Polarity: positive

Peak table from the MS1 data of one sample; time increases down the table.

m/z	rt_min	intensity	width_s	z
141.980	13.78	5.7e1	4	-
110.022	13.78	2.7e1	4	-
438.399	13.78	2.5e1	3	-
319.304	13.78	1.9e1	4	-
580.569	13.78	1.8e1	6	-
584.509	13.78	1.1e1	6	-
679.407	13.78	8.1e0	5	-
137.968	13.78	2.7e1	6	-
525.384	13.78	2.2e1	5	-
394.354	13.78	1.5e1	4	-
108.966	13.78	1.1e1	4	-
112.520	13.79	3.9e1	4	-
512.420	13.79	3.8e1	5	-
377.325	13.80	2.0e1	5	-
112.960	13.80	8.1e0	6	-
100.971	13.80	8.1e0	3	-
128.953	13.81	1.3e1	7	-
558.485	13.81	9.5e0	4	-
341.276	13.82	3.6e1	5	-
100.014	13.82	2.2e1	14	-
546.362	13.82	1.9e1	6	-
184.992	13.83	8.5e1	14	-
113.018	13.83	4.4e1	7	-
285.909	13.83	5.8e0	6	-
473.339	13.83	5.3e1	7	-
179.003	13.83	2.1e1	6	-
421.349	13.83	5.1e0	6	-
115.967	13.84	4.4e1	19	-
469.383	13.84	1.0e1	3	-
593.108	13.84	8.1e0	4	-
139.993	13.85	1.1e2	40	-
429.321	13.85	7.2e1	5	-
223.993	13.85	6.5e1	7	-
385.302	13.85	5.1e1	6	-
137.967	13.85	2.4e1	4	-
113.961	13.86	2.3e1	3	-
464.443	13.86	1.9e1	5	-
149.995	13.86	1.3e1	3	-
112.515	13.87	3.5e1	4	-
117.962	13.87	1.7e1	7	-
451.365	13.87	1.4e1	3	-
223.998	13.88	6.3e1	10	-
110.018	13.88	3.2e1	9	-
144.994	13.88	1.5e1	4	-
108.023	13.88	9.1e0	5	-
429.327	13.89	7.0e1	4	-
165.991	13.89	3.0e1	8	-
424.380	13.89	2.1e1	3	-
140.957	13.89	1.7e1	6	-
492.459	13.89	1.1e1	5	-
100.510	13.89	6.9e1	24	-
186.986	13.89	4.6e1	7	-
574.518	13.89	1.2e1	3	-
140.999	13.90	5.9e1	4	-
141.987	13.90	5.2e1	3	-
338.281	13.90	3.1e1	5	-
112.519	13.90	3.0e1	2	-
335.266	13.91	2.4e1	4	-
607.205	13.91	1.6e1	4	-
520.489	13.91	1.0e1	5	-
101.508	13.92	1.5e1	6	-
399.317	13.93	2.4e1	5	-
138.973	13.93	1.6e1	6	-
550.558	13.93	1.3e1	3	-
101.961	13.94	1.0e1	5	-
143.963	13.95	5.8e1	7	-
592.604	13.95	1.8e1	4	-
575.408	13.96	1.4e1	7	-
965.558	13.97	9.5e1	3	-
145.957	13.97	3.0e1	13	-
337.281	13.98	9.3e1	4	-
141.986	13.98	5.4e1	3	-
223.996	13.99	6.3e1	6	-
646.650	13.99	1.3e1	3	-
537.192	14.00	6.4e1	4	-
510.261	14.00	1.4e1	4	-
650.675	14.00	1.2e1	5	-
128.955	14.00	1.1e1	3	-
154.972	14.01	2.9e1	9	-
137.976	14.01	2.0e1	3	-
618.603	14.01	1.9e1	5	-
918.505	14.01	1.5e1	3	-
536.200	14.02	4.6e1	9	-
541.198	14.03	1.0e2	5	-
290.616	14.03	6.8e1	9	-
471.177	14.03	9.1e0	4	-
270.606	14.04	2.5e1	5	-
751.541	14.04	1.2e1	3	-
539.527	14.04	8.1e0	5	-
337.281	14.05	1.0e2	3	-
112.521	14.05	3.2e1	12	-
464.417	14.05	1.5e1	6	-
537.677	14.05	8.1e0	5	-
537.198	14.05	6.7e1	13	1
243.890	14.05	3.1e1	4	-
663.479	14.05	1.8e1	3	-
100.010	14.05	1.3e1	4	-
270.107	14.06	8.3e1	2	-
158.963	14.06	1.6e1	4	-
114.012	14.06	8.5e0	3	-
304.980	14.07	5.4e1	8	-
478.437	14.07	2.6e1	3	-
966.561	14.08	8.7e1	7	-
353.323	14.08	4.4e1	3	-
113.020	14.08	3.3e1	18	-
580.230	14.09	4.1e1	4	-
531.262	14.09	2.5e1	6	-
527.232	14.10	5.3e1	5	-
538.207	14.10	3.2e1	6	-
607.166	14.10	1.5e1	4	-
560.518	14.10	1.3e1	9	-
466.272	14.11	1.2e2	12	-
448.263	14.11	9.4e1	9	-
1023.446	14.11	3.4e1	5	-
511.738	14.11	2.7e1	5	-
814.418	14.11	2.1e1	7	-
520.493	14.11	2.0e1	4	-
413.281	14.11	1.5e1	3	-
578.200	14.11	1.2e2	10	1
417.248	14.11	4.5e1	9	-
109.103	14.11	2.0e1	3	-
540.203	14.12	9.7e1	10	-
291.615	14.12	3.1e1	3	-
110.021	14.12	2.6e1	11	-
101.013	14.12	1.3e1	3	-
337.282	14.13	1.0e2	3	-
711.216	14.13	4.1e1	4	-
115.970	14.13	2.5e1	6	-
1024.467	14.14	2.3e1	5	-
290.621	14.15	6.6e1	5	-
527.243	14.15	6.2e1	9	-
443.343	14.15	3.3e1	6	-
333.152	14.16	3.9e1	4	-
580.193	14.16	3.3e1	5	-
269.094	14.16	2.1e1	7	-
100.010	14.16	1.0e1	4	-
280.244	14.16	1.2e2	9	-
182.969	14.16	8.4e1	13	-
337.160	14.16	7.1e1	6	-
543.210	14.16	2.6e1	5	-
917.501	14.16	2.2e1	9	-
528.307	14.16	1.7e1	6	-
270.101	14.17	1.1e2	5	-
143.962	14.17	5.2e1	16	-
511.242	14.17	4.7e1	6	-
1031.433	14.17	1.3e1	4	-
115.966	14.18	2.6e1	11	-
510.262	14.18	1.6e1	5	-
578.203	14.19	1.1e2	10	-
302.985	14.19	1.1e2	13	-
261.218	14.19	3.1e1	3	-
1009.510	14.19	2.6e1	5	-
1019.486	14.20	2.9e1	5	-
639.121	14.20	2.7e1	5	-
1043.437	14.20	2.0e1	3	-
582.606	14.20	1.9e1	4	-
141.978	14.21	5.2e1	6	-
756.538	14.21	1.5e1	5	-
987.543	14.22	1.0e2	14	-
580.213	14.22	3.8e1	5	-
335.267	14.22	3.4e1	6	-
1009.524	14.22	2.5e1	5	-
582.209	14.22	1.9e1	3	-
709.191	14.22	1.6e1	4	-
292.111	14.22	1.5e1	3	-
636.636	14.22	1.4e1	4	-
335.261	14.22	4.9e1	7	-
917.523	14.22	2.9e1	3	-
549.426	14.24	9.3e1	7	-
712.472	14.24	7.0e1	5	-
1021.474	14.24	6.5e1	8	-
223.993	14.24	6.3e1	10	-
484.281	14.25	5.4e1	6	-
145.959	14.25	2.6e1	4	-
438.405	14.25	2.3e1	5	-
270.103	14.26	9.5e1	13	-
113.016	14.26	3.4e1	9	-
466.271	14.27	1.2e2	12	-
290.617	14.27	8.0e1	7	-
728.508	14.27	6.6e1	4	-
271.097	14.27	5.2e1	7	-
674.667	14.27	1.4e1	5	-
443.329	14.27	3.6e1	4	-
492.458	14.27	3.5e1	3	-
548.506	14.27	2.1e1	5	-
599.416	14.28	8.4e1	9	-
113.968	14.28	1.2e1	4	-
579.583	14.28	1.1e1	4	-
304.979	14.29	5.1e1	5	-
580.208	14.29	4.7e1	5	-
507.467	14.29	2.2e1	6	-
144.990	14.29	1.7e1	5	-
337.283	14.30	6.4e1	5	-
1021.485	14.30	5.8e1	7	-
568.598	14.30	2.1e1	5	-
636.647	14.30	1.8e1	5	-
117.967	14.30	1.4e1	5	-
600.435	14.31	7.7e1	4	-
617.423	14.31	7.5e1	7	-
662.643	14.31	1.8e1	7	-
